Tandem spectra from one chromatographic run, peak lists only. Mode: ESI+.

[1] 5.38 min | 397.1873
dominant at m/z 333.1409, 351.1514.
minor at m/z 369.1606, 269.1787, 315.1294, 353.1742, 287.1907, 316.1369, 315.1615, 392.1736, 335.1406, 224.1702, 251.1682, 223.1365, 335.1808, 235.0032, 242.1546, 130.0060, 353.1476.
trace at m/z 317.1709, 264.1389, 317.3708, 342.1537, 365.1638, 375.1826, 334.1293, 285.1674, 355.1392, 370.1901, 189.9977, 352.1455, 187.1029, 209.9605, 318.7186, 268.1720, 368.1342.

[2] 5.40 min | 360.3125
dominant at m/z 360.3129.
major at m/z 321.1462, 160.1341.
minor at m/z 322.1520, 160.8266, 181.0080, 339.1619, 358.2498, 161.1421, 284.2683.
trace at m/z 236.7997, 346.1236, 330.6633, 178.1324, 351.1592, 355.2221, 241.2117, 337.1175, 323.1549, 243.1432, 295.0830, 102.0901, 193.1333, 341.1170, 353.1709, 290.9161, 239.1991, 286.2670, 358.3778, 319.0245, 358.6678, 257.1779, 321.8406, 269.2646, 323.7487, 291.0043.

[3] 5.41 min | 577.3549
dominant at m/z 299.1636, 577.3563.
major at m/z 300.1675.
minor at m/z 311.1213, 508.2609, 335.3160, 301.1617, 561.2695, 317.1772, 335.2199, 133.0851, 201.1107, 337.0960, 574.3542, 405.2132, 544.0684, 104.9636, 300.2024, 263.1414, 341.1501, 332.1912, 486.0977, 148.1091, 326.1652, 321.1452, 554.3456, 362.2323, 417.2499, 317.9419, 497.3083, 351.3120, 352.7151, 565.1965, 301.0404, 307.1723, 331.2060.

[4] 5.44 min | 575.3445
dominant at m/z 299.1661.
minor at m/z 300.1660.
trace at m/z 301.1686, 119.1097, 150.0933, 405.2274, 270.1760, 299.2384, 539.3101, 309.1170, 265.0290, 547.3348, 183.1820, 226.7958, 335.3052, 335.2251, 198.2190, 344.3610, 269.1766, 302.1631, 210.1194, 223.9741, 491.1009, 256.1170, 138.0709, 300.2054, 540.3729, 573.2874, 338.1848, 340.2361, 173.0880, 317.1871, 239.1284, 327.3085, 511.1933, 557.3328.

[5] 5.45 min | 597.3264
dominant at m/z 321.1481.
minor at m/z 322.1537, 199.1736, 558.3482, 323.1393.
trace at m/z 180.0808, 272.7549, 244.7898, 597.3256, 323.1873, 249.1445, 317.1871, 85.0984, 268.2572, 247.9991, 257.1844, 123.1194, 111.1111, 255.8688, 338.3348, 365.1378, 139.1480, 302.1700, 321.2915, 149.1299, 97.1124, 321.1937, 233.1353, 577.3613, 580.3472, 277.1907, 298.1179, 145.0870, 283.1797, 559.3113, 235.1361.

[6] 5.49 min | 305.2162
dominant at m/z 111.1141, 266.2106, 125.1330, 85.0993.
major at m/z 151.0447, 227.8777, 95.0825, 123.1125, 180.0777, 135.0584, 179.0729, 266.2374, 193.0860, 97.1034, 271.0685, 112.1257, 221.1134, 244.2263.
minor at m/z 279.2800, 86.0051, 233.1651.
trace at m/z 289.3199.

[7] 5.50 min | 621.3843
dominant at m/z 621.3821.
major at m/z 321.1430, 345.2077, 619.3091.
minor at m/z 327.1945, 347.2069, 328.2059, 322.1562, 560.3452, 338.1254, 307.1960.
trace at m/z 367.2110, 319.2086, 618.4626, 331.1872, 182.2111, 379.3261, 486.1318, 321.7293, 321.2033, 392.2363, 333.1337, 346.2060, 605.3809, 447.2984, 525.0400, 570.0760, 613.6742, 301.1571, 303.1899, 332.1470, 350.8156, 619.3838, 245.2250, 314.3766, 329.1815.

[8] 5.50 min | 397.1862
dominant at m/z 351.1501, 333.1406.
major at m/z 315.1325.
minor at m/z 287.1971, 352.1563, 288.2012, 334.1391, 97.1082, 317.1190, 315.0992.
trace at m/z 311.3547, 249.1870, 289.2122, 111.1171, 316.1404, 369.1673, 269.1801, 317.1615, 336.1456, 313.2386, 304.2506, 304.7156, 373.1960, 194.8893, 217.1096, 269.9596, 270.1880, 353.1477, 136.8743, 249.1461, 268.3314, 268.8595, 365.1521, 237.0410, 337.1898, 376.2066.

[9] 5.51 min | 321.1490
dominant at m/z 321.1479.
trace at m/z 226.9543, 111.1165, 293.7758, 198.9223, 97.1005, 209.8743, 319.1797, 85.0984, 139.1526, 193.1029, 212.2291, 218.1457, 185.8185, 297.2186, 163.0132, 254.1504, 195.1451, 97.0104, 257.1842, 193.0835, 256.7155, 312.0891, 217.1569.

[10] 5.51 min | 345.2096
dominant at m/z 345.2089, 327.1935.
major at m/z 328.2010, 255.1501, 210.9417.
minor at m/z 83.0795, 97.0986, 99.1158, 325.3071, 242.2489, 240.2398, 308.3014, 181.8786, 163.0712, 104.9595, 309.2846, 263.2381, 256.2696, 327.3155, 328.2553, 263.1736, 327.2507, 324.1853.
trace at m/z 278.2876, 299.9749.

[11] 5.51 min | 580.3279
dominant at m/z 337.1055.
minor at m/z 338.1071, 577.3561, 578.3608.
trace at m/z 339.1068, 196.0881, 561.2268, 139.0752, 301.1527, 276.0691, 338.1542, 249.9446, 226.1012, 258.2538, 278.3307, 365.2325, 233.2202, 299.1676, 575.3411, 244.8300, 340.1111, 367.2002, 199.1805, 336.9859, 337.2014, 577.4659, 231.0626, 264.1456, 268.1820, 361.2146, 365.1413, 86.9968, 250.1710, 338.9530, 367.2574, 459.2269.

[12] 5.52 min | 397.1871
dominant at m/z 351.1530.
major at m/z 333.1405, 315.1306, 369.1617.
minor at m/z 269.1800, 374.1773, 334.1398.
trace at m/z 352.1507, 223.1383, 283.1393, 268.1560, 287.1990, 366.1110, 226.2089, 344.1762, 299.1610, 318.1440, 160.9527, 298.8495, 324.1352, 356.6628, 381.3048, 259.1495, 355.1845, 342.6687, 357.1325, 200.9866, 259.0374, 347.1566, 356.1476, 370.1667, 249.1434, 270.1856, 353.1492, 271.1869, 285.1239.

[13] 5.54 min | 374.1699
dominant at m/z 255.2340, 315.1327, 351.1479.
major at m/z 333.1417, 360.1722, 315.0794, 333.1681.
minor at m/z 332.1441, 335.1346, 194.8952, 316.1429, 351.2151, 151.0596, 270.2636, 349.1123, 342.1683, 224.9812, 263.7224, 370.1561, 352.1617, 353.1858, 269.1765, 369.1628, 149.0570, 287.1864, 372.3212, 334.1443, 372.2596, 372.3519, 353.1522, 256.2315, 263.1543, 358.2761.
trace at m/z 285.1576, 342.1352, 196.8520.

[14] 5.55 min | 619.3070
dominant at m/z 321.1465.
major at m/z 619.3026.
minor at m/z 345.2087, 322.1502, 337.1057, 550.3911, 305.7413, 104.9697, 224.1526, 357.1740, 337.1577, 299.1591, 617.3120, 320.8565, 284.1141, 613.8577, 497.8406, 249.1906, 340.1369, 328.2013, 346.2052, 95.0246, 228.2687, 435.3085, 585.3068, 617.3762, 285.8398, 177.1145.
trace at m/z 347.2308, 600.3571, 613.3306, 323.1585, 356.2762, 556.3422, 327.2033, 345.8683.

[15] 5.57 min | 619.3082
dominant at m/z 619.3063, 321.1476.
major at m/z 345.2075, 322.1434.
minor at m/z 323.1516, 346.2174, 617.3120, 464.1372, 200.1951, 303.0832, 306.2283, 373.1814, 299.1660, 322.0118, 211.1036, 338.1070, 327.1951, 208.8412, 280.7849, 329.1929, 337.1032, 462.2666, 600.3182, 320.8352, 488.1257, 413.1083, 590.3845.
trace at m/z 305.1678, 547.6510, 617.3466, 185.1116, 606.7628, 365.1338, 479.3901, 282.2800, 300.1645.

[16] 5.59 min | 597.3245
dominant at m/z 321.1498.
minor at m/z 337.1027, 322.1530, 338.1063, 99.1178, 459.2824, 597.3320, 594.3781, 293.1763, 322.2737.
trace at m/z 321.0667, 141.1611, 221.1198, 282.2799, 581.3727, 249.1561, 323.2691, 165.0612, 199.1693, 323.1605, 139.9326, 207.1098, 282.0561, 259.8224, 324.1603, 305.2233, 306.2179, 111.1131, 300.2837, 133.1769, 321.7414, 521.3153, 339.1545, 472.0935, 281.1383, 409.1723.

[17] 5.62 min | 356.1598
dominant at m/z 333.1378, 334.1369.
major at m/z 356.1611, 337.1685, 351.1530, 206.9972, 305.1955, 201.0909, 313.2885, 315.1294, 212.2378, 351.2150, 298.9321, 352.1474, 338.3339, 269.1764, 196.9776, 242.9789, 151.1550, 332.2020.
minor at m/z 295.1923, 354.3080, 141.9656, 212.1654, 335.1666, 331.0973, 139.1198, 339.2168, 337.1284, 145.0989.

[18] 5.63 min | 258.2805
dominant at m/z 258.2795.
trace at m/z 184.0659, 256.3025, 241.2675, 76.0785, 156.8861, 240.2696, 211.0313, 247.1978, 239.1991, 95.0808, 223.2721, 177.1224, 240.2268, 234.0684, 238.9869, 128.8991, 237.1212.

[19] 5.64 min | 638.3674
dominant at m/z 324.2513.
major at m/z 325.2536.
minor at m/z 417.2093, 209.1201, 367.1912, 320.1302, 335.1425, 145.1013, 340.2330, 338.2249, 339.1289, 379.1801, 86.9152, 351.1629, 601.4639, 619.2902, 337.1157, 321.1487, 322.1332, 259.0664, 343.1476, 323.9535, 439.2804, 614.3210, 361.1618, 322.2617, 512.4124, 323.7523, 545.0894, 358.2423, 613.3207, 633.3461, 636.4342, 397.2000, 325.3001, 636.3996.

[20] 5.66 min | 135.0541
dominant at m/z 135.0528.
major at m/z 121.0908.

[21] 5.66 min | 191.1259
dominant at m/z 189.1208, 151.0351, 123.0840.
major at m/z 179.8458, 180.0966.
trace at m/z 151.1720.

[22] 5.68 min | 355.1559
dominant at m/z 355.1542.
minor at m/z 142.9400.
trace at m/z 338.3432, 313.1755, 353.1967, 342.1275, 333.1340, 111.1151, 322.2257, 240.2273, 309.3299, 123.1280, 275.1959, 249.2814, 244.2296, 272.7085, 276.3465, 159.9474, 338.2611, 315.1461, 352.0314, 191.1867, 352.2404, 317.1229, 351.1638, 331.1803, 312.9327, 287.1827, 193.1801, 350.8271.

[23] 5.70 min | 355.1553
dominant at m/z 355.1528.
trace at m/z 142.9377, 258.2986, 296.2663, 248.9426, 313.2921, 200.1360, 327.2400, 330.1535, 282.2298, 351.1483, 331.1970, 293.2853, 352.1506, 170.2009, 338.3456, 275.1956, 233.1443, 332.1859, 127.0946, 144.9289, 333.1364, 240.2337, 310.2649, 265.1552, 162.1029, 219.0220, 242.9014, 258.2731, 338.3785, 220.1744, 353.0812, 313.1829.

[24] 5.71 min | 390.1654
dominant at m/z 287.1893.
major at m/z 367.1459, 243.1625, 350.1313, 225.1612.
minor at m/z 324.2508, 288.1997, 220.9720, 85.0995, 386.1511, 358.1482, 204.9649, 241.1432, 325.6661, 321.1541, 202.9805, 86.0459, 239.1314, 179.1638, 244.1754, 284.1912, 387.2897, 99.1138, 151.8159, 261.1795, 305.2063, 169.0482, 269.1774, 305.0948, 307.1304, 335.1521, 227.1432, 285.1778, 370.0222, 373.2428, 347.2790.

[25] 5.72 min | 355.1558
dominant at m/z 355.1540.
major at m/z 142.9389.
minor at m/z 339.3448, 351.1656.
trace at m/z 249.9445, 266.3092, 144.9480, 292.1044, 244.2204, 338.3401, 209.1344, 332.1946, 295.1785, 294.2771, 144.9312, 146.1164, 271.1769, 333.1341, 331.2999, 331.1696, 194.8895, 258.2761, 351.8077, 255.2295, 275.1940, 353.1594.

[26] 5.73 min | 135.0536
dominant at m/z 135.0500.
trace at m/z 125.3805.

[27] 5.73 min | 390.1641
dominant at m/z 367.1456.
major at m/z 85.0983, 305.2006, 243.1625, 270.1797, 199.1720, 385.1548, 287.1922, 262.1787, 133.0888, 321.1485, 288.1814.
minor at m/z 224.1346, 261.0869, 368.1520, 369.1626, 388.3491, 261.1872, 324.2497, 388.2352, 390.1637, 282.1862, 287.0649, 220.9742, 241.1470, 176.9847, 388.2664, 325.0954, 350.1398, 381.4057, 387.1603, 269.1799, 347.2231, 345.6979, 113.1348, 270.2574.

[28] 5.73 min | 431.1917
dominant at m/z 367.1463, 385.1584.
major at m/z 287.1888, 349.1332, 261.1716.
minor at m/z 241.1532, 386.1568, 269.1768, 225.1446, 223.1346, 259.1607, 321.1525, 380.1599, 243.1613, 368.1534, 413.1242, 323.2334, 323.2048, 262.9454, 298.7325, 370.1520, 288.1935, 406.1773, 429.3311, 297.1568, 306.2083, 377.9257, 397.6676, 197.1562, 170.1203, 373.1158, 182.9907, 244.1778, 348.9597, 134.9107, 136.9210.

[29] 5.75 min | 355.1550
dominant at m/z 355.1519.
minor at m/z 331.3010, 142.9358.
trace at m/z 338.3306, 351.1483, 337.0551, 123.1170, 333.1329, 324.2416, 142.8960, 353.3836, 132.9290, 297.7296, 281.0780, 312.1944, 352.2218, 254.9308, 331.1948, 348.3098, 349.2086, 313.1791, 258.7301, 353.1665, 353.2154, 273.1718, 285.1171, 292.9002, 353.1033, 245.7519, 315.1285, 339.3741, 330.2182, 304.2266, 321.8866, 331.6764, 329.3622.

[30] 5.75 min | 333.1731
dominant at m/z 253.2126.
minor at m/z 255.2199, 254.2182, 329.2251, 132.1071, 295.1681.
trace at m/z 256.2854, 331.2129, 165.1582, 303.2838, 253.9473, 266.9261, 331.2997, 274.1655.

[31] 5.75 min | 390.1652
dominant at m/z 367.1447.
major at m/z 287.1897, 202.9619, 243.1614, 197.9612, 324.2487, 385.1544, 261.1670.
minor at m/z 220.9836, 261.1254, 369.6929, 350.1346, 354.6822, 127.1550, 235.1283, 367.6651, 341.1313, 269.2542, 379.6519, 244.1644, 270.2508, 288.2015, 193.0917, 321.1444, 369.1811, 198.1973, 169.1928, 261.2218, 289.2255, 369.2227, 199.1719, 225.1556, 305.1953, 354.2590, 367.2534, 98.9752.

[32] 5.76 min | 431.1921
dominant at m/z 367.1459.
major at m/z 243.1635, 385.1557, 369.1470, 287.1914.
minor at m/z 225.1557, 349.1332, 269.1791, 386.1549, 261.1710, 350.1384, 259.1494, 241.1482, 413.1685, 297.2390, 321.1467, 231.2197, 368.1491, 242.1454, 406.1642, 371.1283, 355.1505, 351.1775, 263.9483, 408.1869, 367.2343, 262.1902, 287.0513, 419.1815, 429.3738.
trace at m/z 322.0901, 223.1354, 364.0132, 429.3161, 197.0835, 303.1903.

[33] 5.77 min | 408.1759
dominant at m/z 367.1469.
major at m/z 385.1476, 333.3100, 325.1569, 367.2000, 376.3266, 100.0466, 285.1540, 175.0084, 358.3135, 308.2815, 383.1166, 360.3342, 287.1860, 355.2555, 406.0841, 225.1586, 232.0946, 252.8741, 287.1943, 136.8744, 253.2284, 370.1864.
minor at m/z 321.1663, 243.1616, 367.3525, 406.4168, 305.3690, 301.8792, 368.1343, 304.2717, 349.1232.
trace at m/z 393.2694.

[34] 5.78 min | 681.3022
dominant at m/z 324.2492, 382.2931, 355.1532.
major at m/z 679.4236, 681.2950, 389.1270, 407.1334.
minor at m/z 469.0841, 378.3394, 676.7755, 263.1799, 379.3769, 521.3832, 300.1884, 324.4001, 383.3051, 124.0811, 551.2635, 471.0895, 199.1046, 325.2854, 472.0932, 356.1483, 360.8138, 243.0965, 325.2486, 481.0327, 369.3565, 389.1861, 460.1434, 580.3300, 600.2933, 464.7540, 341.7929, 417.1439, 549.7982.

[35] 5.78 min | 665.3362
dominant at m/z 355.1518.
minor at m/z 356.1535, 324.2609, 315.1244, 373.1664, 324.2480.
trace at m/z 287.1915, 357.1493, 358.1554, 481.2072, 511.2016, 580.0350, 324.1529, 269.1795, 353.1893, 204.2165, 313.1580, 457.0683, 505.4217, 563.3582, 659.8906, 503.4294, 637.1000, 236.0930, 323.9846, 210.7943, 253.2126, 142.9507, 325.2578, 585.3785, 366.2935, 236.1266, 351.1477, 369.2877, 440.2351, 545.3676.

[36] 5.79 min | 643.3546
dominant at m/z 253.2150.
minor at m/z 254.2157, 333.1717, 355.1487, 181.1310, 564.3311.
trace at m/z 209.0078, 253.2664, 351.8972, 338.1807, 242.0093, 334.1884, 581.3051, 606.4292, 219.1749, 250.1772, 255.2219, 563.3793, 337.1647, 238.7623, 639.8389, 277.1870, 311.3481, 349.1752, 367.1924, 641.4800, 295.1545, 373.1695, 385.2684, 567.3447, 609.4647, 402.2576, 543.0616, 565.3946, 565.4844, 382.2995.

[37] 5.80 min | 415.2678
dominant at m/z 415.2649.
minor at m/z 289.2188, 357.1452, 355.1602, 370.1872, 228.1903, 367.6918, 403.2274, 351.1496, 385.2177, 104.0080, 369.1806, 99.0445, 337.1573, 107.0049, 177.0852, 334.1658, 392.2013, 334.2282, 356.1632, 245.1101, 355.1955, 245.1692, 340.1806, 272.2128, 291.2279, 335.1481, 389.2214, 413.2494, 409.1196, 376.1916, 407.2231.
trace at m/z 239.7528, 367.2648, 210.8781, 354.7084.

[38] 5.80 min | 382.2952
dominant at m/z 382.2909.
minor at m/z 320.2963, 360.1945, 365.1943, 312.8765, 296.2957, 300.7986, 201.1303, 364.3282, 246.9069, 365.9320, 213.1746, 321.2982, 380.7572, 243.1585.
trace at m/z 223.2422, 227.1970, 201.9830, 148.0436, 315.2415, 145.0820, 380.3459, 375.1084, 123.1148, 367.2343, 298.1450.

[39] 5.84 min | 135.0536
dominant at m/z 135.0524.
minor at m/z 78.8190.

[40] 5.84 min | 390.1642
dominant at m/z 388.3393, 269.2491.
major at m/z 367.1459, 368.1502, 349.1758, 270.2570.
minor at m/z 241.1465, 225.1508, 288.1935, 305.2018, 144.0750, 270.1843, 172.9436, 313.3019, 287.1923, 178.1413, 269.1768, 271.2453, 213.1191, 289.1980, 388.4247, 259.1572, 295.7249, 313.1576, 160.1295, 387.0735, 288.0560, 197.0860, 242.1575, 269.1399, 307.2047, 324.2097, 349.1354, 162.1430, 242.2039, 243.1590.

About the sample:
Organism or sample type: Homo sapiens
MS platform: maXis
Study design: Skin molecules were sampled by swabbing the hands of volunteers and their mobile phones to test whether traces of a person can be detected on objects. Runs cover several hand samples per volunteer plus one phone sample.
Method: C18 reverse phase, ESI positive, maXis
Clinical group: healthy
Extract: ethanol-water (1:1)
Material: hand skin swab
Data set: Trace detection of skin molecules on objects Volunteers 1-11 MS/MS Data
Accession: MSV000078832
